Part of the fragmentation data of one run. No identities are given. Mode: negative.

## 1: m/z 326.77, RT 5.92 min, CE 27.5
169.79(25)
182.84(227)
183.96(91)
185.07(41)
198.17(28)
226.53(28)
227.15(27)
239.06(21)
242.52(29)
265.22(25)
267.91(54)
269.09(22)
281.20(41)
282.09(26)
283.27(328)
291.13(34)
294.15(69)
295.16(100)
296.17(33)
297.34(21)
307.27(68)
308.42(40)
309.33(424)
325.13(1000)
326.42(129)

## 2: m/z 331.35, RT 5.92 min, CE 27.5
313.35(1000)
314.30(135)
331.27(32)

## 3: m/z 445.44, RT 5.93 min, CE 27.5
191.02(98)
295.31(36)
313.30(1000)
314.25(222)
331.29(36)
415.35(352)
416.35(110)
427.32(116)
428.36(40)

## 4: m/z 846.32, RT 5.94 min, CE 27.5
269.22(47)
279.24(21)
405.23(63)
445.23(24)
567.39(68)
585.38(23)
696.98(63)
697.66(170)
698.67(107)
699.45(289)
713.68(63)
714.64(37)
723.60(29)
725.44(1000)
726.49(219)
769.44(170)
770.62(22)
782.48(29)
783.35(24)
784.55(536)
794.49(82)
795.56(43)
801.33(25)

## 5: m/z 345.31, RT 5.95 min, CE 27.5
313.34(1000)
314.27(132)
331.28(33)

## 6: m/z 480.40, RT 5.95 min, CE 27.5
408.49(122)
409.34(1000)
421.37(21)
423.47(105)
424.33(675)
425.46(100)
437.33(40)

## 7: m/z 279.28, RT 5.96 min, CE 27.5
234.28(45)
243.30(23)
259.34(58)
260.52(49)
261.28(1000)
262.30(128)
279.34(52)

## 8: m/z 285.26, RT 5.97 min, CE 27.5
83.02(60)
108.92(42)
123.09(66)
134.99(47)
137.08(46)
148.96(28)
159.11(94)
161.06(122)
162.96(41)
174.05(1000)
175.17(20)
181.09(26)
189.06(135)
199.11(23)
201.14(179)
205.10(33)
229.17(27)
239.23(26)
241.01(39)
243.14(24)
255.33(22)
265.12(82)
266.08(26)
267.22(959)
268.19(143)
283.22(23)

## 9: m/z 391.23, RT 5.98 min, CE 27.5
299.19(1000)
317.17(323)

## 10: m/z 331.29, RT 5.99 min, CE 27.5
313.26(1000)
314.25(236)
331.24(45)

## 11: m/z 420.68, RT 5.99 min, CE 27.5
152.94(111)
205.22(180)
283.31(249)
285.23(208)
303.06(125)
311.18(294)
327.31(148)
328.17(143)
329.39(714)
345.30(210)
346.22(119)
361.48(144)
363.46(132)
364.16(292)
375.29(154)
376.32(211)
377.45(411)
378.21(176)
387.35(1000)
388.35(186)
389.13(246)
391.34(177)
392.41(139)
401.35(254)
402.56(181)
403.31(782)
406.04(292)
410.75(193)

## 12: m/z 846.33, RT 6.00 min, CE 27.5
269.28(34)
405.35(41)
445.37(22)
567.34(71)
585.51(21)
696.83(27)
697.61(63)
699.32(349)
725.50(1000)
726.51(210)
769.57(168)
784.48(565)
794.43(51)

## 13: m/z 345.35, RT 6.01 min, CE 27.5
313.28(1000)
314.27(135)
331.23(34)

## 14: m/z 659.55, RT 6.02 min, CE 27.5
253.24(116)
254.31(73)
255.26(40)
275.04(50)
276.32(59)
279.43(24)
281.34(134)
282.30(23)
285.28(60)
286.21(85)
303.35(43)
311.29(93)
365.18(575)
366.32(107)
393.28(31)
586.64(23)
598.47(270)
599.33(27)
616.28(162)
617.61(75)
627.49(1000)
628.60(608)
641.60(296)
642.73(246)

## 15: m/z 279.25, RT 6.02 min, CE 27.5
83.11(24)
233.25(29)
243.29(22)
259.23(45)
261.26(1000)
262.21(161)
279.22(25)

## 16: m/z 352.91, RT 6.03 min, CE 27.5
171.25(62)
223.12(80)
235.42(72)
240.21(64)
251.19(44)
261.27(58)
277.07(53)
279.19(327)
280.92(48)
285.11(36)
288.46(68)
295.13(186)
296.15(40)
309.23(157)
310.14(179)
311.36(111)
317.06(55)
320.38(182)
321.23(77)
322.08(72)
324.51(209)
325.54(104)
334.36(79)
336.13(1000)
337.25(577)
338.38(330)
345.26(36)
347.07(233)

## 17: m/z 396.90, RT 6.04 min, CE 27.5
183.10(69)
255.62(37)
279.24(111)
281.21(51)
287.91(35)
293.32(31)
294.02(32)
299.09(55)
311.07(55)
336.05(55)
339.31(30)
340.16(53)
341.09(33)
342.16(44)
351.29(61)
352.25(101)
353.17(149)
354.27(83)
355.38(81)
364.42(133)
365.57(72)
366.30(113)
367.35(45)
369.04(1000)
370.24(178)
378.31(39)
379.27(152)
397.07(97)

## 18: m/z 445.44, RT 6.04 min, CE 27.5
190.97(97)
295.39(40)
313.27(1000)
314.22(213)
331.28(27)
415.33(314)
416.28(103)
427.28(117)
428.36(47)

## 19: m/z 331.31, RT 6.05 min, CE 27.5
313.25(1000)
314.22(248)
331.20(42)

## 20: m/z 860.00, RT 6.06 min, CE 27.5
241.09(134)
255.29(344)
283.40(263)
297.15(101)
305.28(287)
391.30(463)
409.25(86)
419.23(138)
441.20(93)
536.52(76)
553.40(1000)
554.33(177)
571.32(314)
581.41(158)
603.39(246)
680.44(274)
697.56(639)
698.46(310)
711.50(338)
712.53(111)
727.59(231)
728.63(132)
737.51(514)
738.50(451)
769.63(145)
770.45(76)
796.44(939)
797.50(260)

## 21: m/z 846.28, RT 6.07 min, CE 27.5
445.22(28)
696.39(28)
697.61(137)
698.80(79)
699.46(296)
723.49(22)
724.85(68)
725.48(1000)
726.56(226)
769.46(183)
770.62(28)
784.60(598)
794.51(153)
795.50(66)
801.21(22)

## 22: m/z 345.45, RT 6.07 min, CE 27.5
313.30(1000)
314.24(181)
331.34(36)

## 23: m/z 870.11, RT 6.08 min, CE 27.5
285.29(46)
405.34(51)
565.33(43)
566.27(47)
567.27(114)
585.36(40)
721.53(298)
722.32(125)
723.37(234)
733.46(54)
747.40(396)
748.49(173)
749.44(279)
750.26(86)
771.34(39)
792.32(77)
793.21(80)
794.36(87)
795.38(66)
805.93(226)
806.64(1000)
807.66(418)
808.60(650)
818.58(48)
820.51(62)
832.65(119)
833.55(38)
855.42(49)

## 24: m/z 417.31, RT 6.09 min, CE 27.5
325.20(439)
343.27(1000)
344.25(35)
372.21(22)

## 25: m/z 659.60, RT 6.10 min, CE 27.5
253.05(48)
281.36(95)
282.35(28)
283.23(39)
285.52(47)
286.23(25)
303.24(88)
304.26(45)
311.29(39)
329.20(21)
347.24(26)
365.08(254)
366.31(30)
598.50(184)
599.66(75)
615.57(25)
616.55(81)
617.51(27)
627.54(1000)
628.61(366)
629.61(24)
630.63(21)
641.60(307)
642.59(218)

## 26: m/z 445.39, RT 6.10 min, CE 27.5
191.03(105)
295.24(52)
313.35(1000)
314.36(198)
331.31(33)
415.39(310)
416.38(118)
427.35(134)
428.44(42)

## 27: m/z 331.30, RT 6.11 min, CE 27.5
313.26(1000)
314.29(242)
331.25(50)

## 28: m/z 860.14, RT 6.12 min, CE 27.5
277.28(226)
283.17(769)
297.12(140)
391.39(155)
413.17(173)
419.26(854)
420.25(243)
437.40(149)
536.53(184)
553.39(271)
554.48(167)
575.39(241)
581.28(1000)
599.27(220)
680.70(258)
696.67(193)
697.67(673)
698.43(248)
711.41(344)
723.78(149)
727.50(363)
728.63(253)
737.39(554)
738.44(261)
769.65(444)
770.86(350)
796.46(780)
797.59(420)

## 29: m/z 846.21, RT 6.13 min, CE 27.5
445.37(21)
697.38(272)
698.68(98)
699.52(225)
713.67(31)
723.51(48)
725.46(1000)
726.35(198)
768.39(32)
769.45(190)
770.65(54)
782.45(42)
783.85(28)
784.54(423)
794.44(412)
795.51(181)
796.62(25)

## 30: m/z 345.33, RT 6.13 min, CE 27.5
313.29(1000)
314.21(165)
331.31(36)

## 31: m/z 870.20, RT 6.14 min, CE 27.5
285.28(31)
567.50(20)
721.44(26)
722.75(77)
723.48(273)
747.47(43)
748.80(56)
749.58(451)
750.44(119)
793.40(85)
806.34(152)
807.75(186)
808.45(1000)

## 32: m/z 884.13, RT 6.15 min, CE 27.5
283.26(204)
307.41(89)
507.82(110)
511.14(87)
557.86(123)
577.89(84)
580.45(113)
581.42(382)
586.68(114)
588.45(83)
593.34(92)
601.39(93)
702.40(147)
703.50(94)
721.40(179)
735.55(330)
736.46(100)
747.43(203)
748.52(190)
761.50(396)
762.62(166)
805.32(189)
806.37(854)
807.35(352)
808.57(91)
820.57(1000)
821.75(274)
853.50(88)

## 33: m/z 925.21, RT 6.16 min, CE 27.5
487.18(84)
494.39(25)
663.20(305)
664.22(60)
837.26(1000)
838.22(223)
863.65(51)
903.77(61)

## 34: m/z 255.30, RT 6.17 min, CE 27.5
110.90(27)
113.06(9)
121.12(30)
126.91(9)
180.92(8)
183.11(6)
191.03(10)
192.04(8)
195.00(11)
210.02(27)
211.07(110)
218.05(11)
223.04(18)
225.31(50)
226.01(16)
227.17(37)
228.06(27)
235.25(11)
236.31(53)
237.25(165)
238.32(48)
251.14(16)
255.20(1000)

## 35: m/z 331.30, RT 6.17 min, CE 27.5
313.29(1000)
314.23(161)
331.25(31)

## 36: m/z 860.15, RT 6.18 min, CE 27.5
281.33(207)
283.17(256)
418.53(183)
419.28(700)
420.40(169)
504.96(149)
554.46(249)
581.30(748)
599.35(225)
680.73(223)
697.43(514)
698.73(334)
711.59(555)
723.56(182)
727.58(925)
728.60(296)
737.60(1000)
738.73(436)
769.30(306)
769.90(644)
770.72(199)
781.64(231)
796.07(980)
796.68(792)
797.62(450)
798.55(336)
840.31(161)
843.94(197)

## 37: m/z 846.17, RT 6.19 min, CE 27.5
279.11(22)
281.44(27)
361.28(20)
378.31(24)
405.30(23)
567.39(41)
696.55(74)
697.66(316)
699.29(196)
713.55(121)
714.83(86)
723.77(104)
725.48(590)
726.46(189)
767.68(28)
768.66(35)
769.32(114)
770.46(142)
782.49(44)
783.89(65)
784.52(310)
794.46(1000)
795.54(431)
796.60(59)
814.74(25)
826.43(21)

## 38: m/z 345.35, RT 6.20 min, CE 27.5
313.25(1000)
314.26(219)
331.23(48)

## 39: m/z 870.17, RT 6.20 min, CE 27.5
508.33(22)
723.47(328)
749.51(537)
750.48(133)
793.34(96)
806.45(40)
807.84(142)
808.50(1000)

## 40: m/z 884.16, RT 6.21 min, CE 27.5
281.24(92)
302.79(71)
315.00(55)
579.30(159)
581.46(54)
603.51(69)
607.43(51)
619.07(48)
621.26(50)
704.29(48)
721.25(94)
723.63(107)
735.34(320)
736.51(77)
749.51(265)
761.53(93)
794.25(119)
805.35(80)
806.39(365)
807.49(173)
808.56(663)
818.53(49)
820.41(1000)
821.51(269)
822.75(58)
831.81(54)
866.85(50)
870.33(78)

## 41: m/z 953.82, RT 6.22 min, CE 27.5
282.53(135)
360.49(135)
576.33(163)
662.95(156)
669.51(137)
701.56(171)
743.10(788)
744.22(192)
761.06(216)
795.19(143)
805.14(906)
806.26(142)
819.11(139)
864.43(562)
865.39(207)
866.08(315)
876.43(124)
889.99(1000)
890.73(338)
891.62(205)
908.11(156)
911.83(143)
921.98(184)
923.82(412)
933.90(193)
938.11(283)
943.05(490)
943.70(150)

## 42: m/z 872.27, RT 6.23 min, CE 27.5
285.18(22)
723.44(293)
724.51(117)
749.52(389)
750.57(269)
751.59(55)
793.43(63)
794.43(38)
808.51(1000)
809.48(379)

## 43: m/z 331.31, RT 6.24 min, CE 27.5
313.23(1000)
314.27(246)
331.25(41)

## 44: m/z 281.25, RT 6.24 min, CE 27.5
105.05(23)
111.04(18)
123.26(24)
126.76(18)
179.90(15)
182.99(15)
184.18(20)
200.17(17)
219.00(26)
225.17(19)
235.48(33)
237.27(65)
244.40(19)
247.98(15)
249.25(14)
252.02(55)
253.03(63)
254.34(21)
260.10(25)
261.24(21)
262.34(432)
263.35(689)
264.45(130)
281.23(1000)

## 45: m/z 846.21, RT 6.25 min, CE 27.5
269.23(72)
279.08(63)
405.31(170)
498.83(55)
567.43(181)
585.16(50)
652.33(54)
685.37(253)
696.53(150)
697.53(457)
698.58(154)
699.59(187)
713.61(146)
714.69(47)
723.72(93)
725.49(1000)
757.33(59)
767.85(66)
768.68(90)
769.33(89)
770.27(96)
771.75(89)
782.69(88)
784.62(417)
794.45(959)
795.51(622)
796.41(72)
827.80(69)

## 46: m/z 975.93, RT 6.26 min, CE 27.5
467.01(322)
506.59(209)
538.55(267)
565.81(192)
636.16(492)
643.63(252)
650.18(285)
669.02(905)
670.91(261)
687.96(384)
695.98(241)
754.72(720)
766.53(355)
856.56(559)
861.56(240)
870.70(258)
874.48(1000)
887.11(319)
906.32(434)
912.30(325)
916.38(420)
918.72(401)
930.75(412)
931.65(251)
933.06(180)
944.66(304)
953.47(384)
964.79(211)

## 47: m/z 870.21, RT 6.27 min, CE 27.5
723.41(287)
749.45(409)
750.60(101)
793.46(74)
806.50(20)
808.43(1000)

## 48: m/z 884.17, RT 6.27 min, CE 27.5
281.33(61)
285.53(29)
417.36(29)
560.13(30)
723.51(171)
735.64(53)
749.51(103)
750.41(40)
793.59(36)
806.48(45)
808.39(1000)
809.27(64)
812.10(27)
822.54(96)
824.30(24)
825.26(63)
831.67(29)
838.81(80)
840.19(29)
841.04(36)
853.16(30)
862.67(174)
864.62(43)
865.49(54)
866.61(29)
867.32(66)
882.64(316)
884.13(47)

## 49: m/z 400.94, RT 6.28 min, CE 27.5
294.95(832)
295.91(47)
400.94(1000)

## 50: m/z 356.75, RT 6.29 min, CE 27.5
188.96(33)
225.11(37)
294.87(1000)
304.58(33)
310.04(31)
311.07(268)
312.08(224)
312.74(785)
336.90(43)
339.12(28)
344.08(26)

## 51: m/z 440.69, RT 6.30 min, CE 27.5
334.86(42)
377.94(44)
378.69(104)
400.90(1000)
401.96(54)

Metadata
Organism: Rattus norvegicus
Instrument: Thermo Q Exactive Orbitrap
Preparation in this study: Brain hemisphere flash frozen in liquid nitrogen; reversed phase ACE Excel 2 C18-PFP column (100 x 2.1 mm, 2 um); Thermo Q Exactive Orbitrap, positive and negative modes.
Sample: material: brain tissue; method: negative mode, reversed phase C18-PFP; chromatography: Reversed phase; ACE Excel 2 C18-PFP (100 x 2.1mm, 2um)
Project: Cocaine administration and withdrawal
Repository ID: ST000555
